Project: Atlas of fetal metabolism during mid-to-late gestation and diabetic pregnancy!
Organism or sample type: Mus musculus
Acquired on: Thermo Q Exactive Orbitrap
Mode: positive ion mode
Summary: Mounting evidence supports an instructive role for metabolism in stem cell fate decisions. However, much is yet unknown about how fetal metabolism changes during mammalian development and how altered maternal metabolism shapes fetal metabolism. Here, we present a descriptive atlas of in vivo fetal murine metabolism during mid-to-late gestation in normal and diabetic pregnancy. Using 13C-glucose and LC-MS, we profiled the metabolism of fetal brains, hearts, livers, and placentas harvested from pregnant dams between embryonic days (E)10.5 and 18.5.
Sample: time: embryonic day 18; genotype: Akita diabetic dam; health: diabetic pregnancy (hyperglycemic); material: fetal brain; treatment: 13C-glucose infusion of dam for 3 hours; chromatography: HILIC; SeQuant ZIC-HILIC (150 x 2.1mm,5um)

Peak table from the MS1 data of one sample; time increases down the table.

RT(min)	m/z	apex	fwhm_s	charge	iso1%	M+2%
3.65	227.1998	1.0e4	22	-	-	-
3.71	245.1490	2.3e5	32	1	11	-
3.71	220.1499	1.4e5	25	-	-	-
3.71	220.1444	1.3e5	44	1	20	-
3.71	182.0559	8.3e4	35	-	-	-
3.71	276.1801	8.2e4	79	-	-	-
3.71	182.0479	5.7e4	41	-	-	-
3.71	271.0921	2.5e4	35	-	-	-
3.71	175.1077	2.3e4	70	-	-	-
3.71	227.1022	2.3e4	76	-	-	-
3.71	135.0755	2.2e4	29	-	-	-
3.71	139.0422	2.1e4	22	-	-	-
3.71	240.0840	2.0e4	29	-	-	-
3.76	220.0323	1.5e5	22	-	-	-
3.76	171.0762	1.2e5	44	-	-	-
3.76	355.1716	5.0e4	22	-	-	-
3.76	114.0791	5.0e4	28	-	-	-
3.76	383.2168	4.6e4	139	-	-	-
3.76	146.1174	4.5e4	35	-	-	-
3.76	258.1697	2.7e4	22	-	-	-
3.76	234.9819	2.1e4	13	-	-	-
3.76	115.1119	2.1e4	79	-	-	-
3.76	431.1062	2.0e4	19	-	-	-
3.76	136.0788	1.8e4	13	-	-	-
3.76	173.0920	1.4e4	44	-	-	-
3.76	224.1273	1.3e4	19	-	-	-
3.81	333.1762	1.9e5	19	1	15	-
3.81	192.0864	1.2e5	38	1	17	-
3.81	215.1389	9.0e4	32	-	-	-
3.81	146.0810	8.9e4	45	-	-	-
3.81	212.1311	7.8e4	76	-	-	-
3.81	185.0590	6.7e4	35	-	-	-
3.81	115.0867	6.4e4	22	-	-	-
3.81	126.0220	5.6e4	32	-	-	-
3.81	211.9961	4.9e4	22	-	-	-
3.81	114.0995	4.0e4	13	-	-	-
3.81	152.0566	3.3e4	35	-	-	-
3.81	126.0662	3.0e4	44	-	-	-
3.81	195.0964	2.6e4	32	-	-	-
3.81	236.1125	2.1e4	85	-	-	-
3.81	346.1603	1.7e4	41	-	-	-
3.81	124.0393	1.6e4	22	-	-	-
3.81	310.1754	1.4e4	19	-	-	-
3.81	156.0651	1.4e4	28	-	-	-
3.86	218.1022	9.4e4	38	-	-	-
3.86	190.0143	8.3e4	35	-	-	-
3.86	325.1532	7.8e4	32	-	-	-
3.86	144.0654	6.7e4	76	-	-	-
3.86	115.0634	6.6e4	32	-	-	-
3.86	253.0927	5.8e4	35	-	-	-
3.86	120.0656	5.8e4	25	-	-	-
3.86	401.1013	5.4e4	32	-	-	-
3.86	227.1246	5.2e4	19	-	-	-
3.86	176.0916	4.8e4	117	-	-	-
3.86	186.0758	3.5e4	45	-	-	-
3.86	136.0481	3.1e4	22	-	-	-
3.86	423.0829	3.0e4	35	-	-	-
3.86	283.1393	2.5e4	35	-	-	-
3.86	332.1849	2.0e4	130	-	-	-
3.86	215.1026	1.9e4	95	-	-	-
3.86	339.1405	1.4e4	22	-	-	-
3.86	176.0703	1.4e4	19	-	-	-
3.92	114.0553	1.8e5	41	-	-	-
3.92	200.0916	1.2e5	41	-	-	-
3.92	166.0975	8.4e4	32	-	-	-
3.92	212.0141	7.7e4	22	-	-	-
3.92	166.0768	7.5e4	38	-	-	-
3.92	355.0925	7.3e4	29	-	-	-
3.92	114.0341	6.1e4	22	-	-	-
3.92	210.0501	4.5e4	38	-	-	-
3.92	212.1115	4.2e4	50	-	-	-
3.92	246.1445	4.1e4	41	-	-	-
3.92	114.0706	3.9e4	32	-	-	-
3.92	220.2009	3.6e4	32	-	-	-
3.92	100.1124	2.6e4	158	-	-	-
3.92	548.2958	2.5e4	22	-	-	-
3.92	138.0548	2.4e4	50	-	-	-
3.92	328.1384	2.2e4	41	-	-	-
3.92	188.0376	2.2e4	29	-	-	-
3.92	255.1444	2.2e4	48	-	-	-
3.92	166.0495	2.1e4	73	-	-	-
3.92	198.1123	2.1e4	127	-	-	-
3.92	231.1431	2.0e4	67	-	-	-
3.92	149.0807	1.9e4	13	-	-	-
3.92	97.9917	1.4e4	22	-	-	-
3.92	227.2116	1.3e4	32	-	-	-
3.97	166.1059	1.1e5	22	-	-	-
3.97	410.1734	4.7e4	22	-	-	-
3.97	326.1452	2.9e4	41	-	-	-
3.97	489.1697	2.8e4	22	-	-	-
3.97	418.1710	2.5e4	19	-	-	-
3.97	114.0745	1.8e4	22	-	-	-
4.02	404.2172	1.8e5	28	1	25	-
4.02	188.0679	1.7e5	19	-	-	-
4.02	200.2371	1.5e5	32	1	13	-
4.02	149.0596	1.3e5	25	-	-	-
4.02	333.1107	1.0e5	26	-	-	-
4.02	181.0525	9.7e4	32	-	-	-
4.02	383.1805	8.5e4	26	-	-	-
4.02	294.1541	6.0e4	32	-	-	-
